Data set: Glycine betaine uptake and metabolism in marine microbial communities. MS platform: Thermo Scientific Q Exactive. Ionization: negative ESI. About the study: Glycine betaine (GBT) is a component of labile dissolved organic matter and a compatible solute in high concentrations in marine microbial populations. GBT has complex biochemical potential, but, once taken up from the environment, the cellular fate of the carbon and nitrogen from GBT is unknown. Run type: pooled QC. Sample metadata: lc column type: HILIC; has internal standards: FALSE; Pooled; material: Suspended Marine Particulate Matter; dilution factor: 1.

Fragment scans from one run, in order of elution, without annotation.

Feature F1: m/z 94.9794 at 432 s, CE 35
76.969: 100
94.979: 47

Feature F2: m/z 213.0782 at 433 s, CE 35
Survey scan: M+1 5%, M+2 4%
63.961: 17
64.969: 45
65.968: 4
92.049: 6
93.053: 9
135.030: 1
136.043: 6
137.046: 3
141.001: 4
142.004: 5
146.097: 1
147.100: 19
148.113: 3
149.116: 28
156.012: 3
157.015: 4
213.078: 100

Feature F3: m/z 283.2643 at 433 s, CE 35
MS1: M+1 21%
52.996: 2
65.012: 1
126.987: 1
162.187: 1
217.006: 14
217.021: 8
217.030: 2
283.264: 100

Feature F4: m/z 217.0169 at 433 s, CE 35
70.997: 23
78.918: 100
87.866: 23
199.019: 27

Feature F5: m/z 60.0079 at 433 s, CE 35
59.984: 26
60.008: 100
60.032: 1

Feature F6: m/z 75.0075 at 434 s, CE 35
50.739: 6
54.902: 6
56.410: 6
59.966: 39
60.083: 5
60.316: 7
65.163: 6
75.008: 100

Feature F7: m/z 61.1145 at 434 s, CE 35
60.992: 100

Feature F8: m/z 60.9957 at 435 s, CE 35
60.992: 100

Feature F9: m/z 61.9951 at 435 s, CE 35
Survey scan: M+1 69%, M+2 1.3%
60.992: 1
61.987: 100
61.995: 91

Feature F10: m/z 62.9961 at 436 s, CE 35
60.992: 1
62.996: 100

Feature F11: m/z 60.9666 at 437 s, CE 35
60.992: 100

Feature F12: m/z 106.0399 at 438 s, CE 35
64.018: 17
65.013: 15
76.892: 2
103.893: 2
106.040: 100

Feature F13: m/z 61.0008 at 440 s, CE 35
60.992: 100

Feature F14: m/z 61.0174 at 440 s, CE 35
60.992: 100

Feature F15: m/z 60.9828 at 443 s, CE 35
60.992: 100

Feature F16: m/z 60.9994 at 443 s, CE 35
60.992: 100

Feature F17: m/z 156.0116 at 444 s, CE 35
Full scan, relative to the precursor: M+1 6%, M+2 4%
78.972: 4
79.980: 5
92.049: 67
156.012: 100

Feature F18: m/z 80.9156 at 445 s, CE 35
80.916: 100
80.964: 1

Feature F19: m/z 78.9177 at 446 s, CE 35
78.918: 100

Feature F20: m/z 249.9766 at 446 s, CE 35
93.078: 2
100.041: 3
249.977: 100

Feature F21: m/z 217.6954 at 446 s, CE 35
54.851: 96
55.266: 82
56.131: 94
57.153: 80
59.164: 89
62.061: 81
65.692: 78
95.980: 96
100.582: 87
107.602: 100
114.579: 93

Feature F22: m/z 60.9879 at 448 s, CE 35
60.992: 100

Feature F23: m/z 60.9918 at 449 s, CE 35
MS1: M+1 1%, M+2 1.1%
60.992: 100

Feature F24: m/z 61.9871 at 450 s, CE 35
60.992: 1
61.987: 100
61.995: 85

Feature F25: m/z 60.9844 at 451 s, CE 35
60.992: 100

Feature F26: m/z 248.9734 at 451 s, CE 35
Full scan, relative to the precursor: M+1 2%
217.714: 1
248.973: 100

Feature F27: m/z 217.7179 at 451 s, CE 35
63.263: 100
94.222: 81
134.134: 92
208.986: 85

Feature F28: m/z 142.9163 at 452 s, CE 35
50.968: 77
73.033: 81
76.990: 100

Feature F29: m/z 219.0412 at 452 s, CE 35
78.918: 91
80.916: 100
86.044: 33

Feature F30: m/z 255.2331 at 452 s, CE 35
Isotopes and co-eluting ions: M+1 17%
50.070: 1
56.008: 1
96.919: 2
105.890: 2
143.174: 2
204.931: 1
219.138: 16
249.784: 2
255.233: 100

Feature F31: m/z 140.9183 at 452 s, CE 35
74.993: 100
78.091: 24
90.337: 25
105.223: 25

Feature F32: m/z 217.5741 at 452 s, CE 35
52.039: 78
64.093: 94
80.100: 83
108.098: 100

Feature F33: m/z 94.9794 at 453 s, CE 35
76.969: 100
94.979: 48

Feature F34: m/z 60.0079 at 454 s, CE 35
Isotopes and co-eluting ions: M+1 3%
59.984: 17
60.008: 100

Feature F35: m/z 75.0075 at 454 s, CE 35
50.735: 9
50.790: 8
59.966: 47
72.705: 9
75.008: 100

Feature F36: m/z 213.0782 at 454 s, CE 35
63.961: 16
64.969: 46
65.968: 4
92.049: 7
93.053: 8
134.027: 1
136.043: 6
137.046: 4
141.001: 4
142.004: 6
147.100: 17
148.112: 2
149.116: 30
156.012: 3
157.015: 4
213.078: 100

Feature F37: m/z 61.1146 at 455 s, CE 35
60.967: 1
60.992: 100

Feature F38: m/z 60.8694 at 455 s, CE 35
60.967: 1
60.992: 100

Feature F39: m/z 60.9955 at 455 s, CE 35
60.992: 100

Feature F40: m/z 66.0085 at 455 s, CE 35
50.200: 10
51.104: 9
54.536: 10
54.707: 9
58.816: 9
59.724: 10
66.009: 100

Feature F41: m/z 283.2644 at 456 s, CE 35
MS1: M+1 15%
60.016: 2
69.028: 2
117.073: 2
149.107: 6
159.092: 3
189.103: 12
195.077: 2
227.890: 4
241.109: 2
263.955: 2
283.264: 100

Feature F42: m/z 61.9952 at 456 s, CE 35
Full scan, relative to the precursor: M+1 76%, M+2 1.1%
60.992: 1
61.987: 100
61.995: 86

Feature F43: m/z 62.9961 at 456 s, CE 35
62.996: 100

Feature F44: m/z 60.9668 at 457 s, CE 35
60.992: 100

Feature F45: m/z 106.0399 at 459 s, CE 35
63.604: 2
64.018: 11
65.013: 20
97.140: 3
101.678: 3
106.040: 100

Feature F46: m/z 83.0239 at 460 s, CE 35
50.204: 3
54.484: 2
57.497: 2
57.538: 3
61.636: 3
68.264: 2
79.766: 3
83.024: 100

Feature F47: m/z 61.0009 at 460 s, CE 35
60.992: 100

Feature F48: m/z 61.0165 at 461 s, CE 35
60.992: 100

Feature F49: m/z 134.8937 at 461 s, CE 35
89.061: 1
99.925: 3
126.157: 1
134.894: 100

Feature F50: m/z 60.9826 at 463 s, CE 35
60.992: 100

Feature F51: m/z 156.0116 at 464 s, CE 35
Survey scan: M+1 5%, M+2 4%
78.972: 5
79.980: 5
92.049: 68
156.012: 100
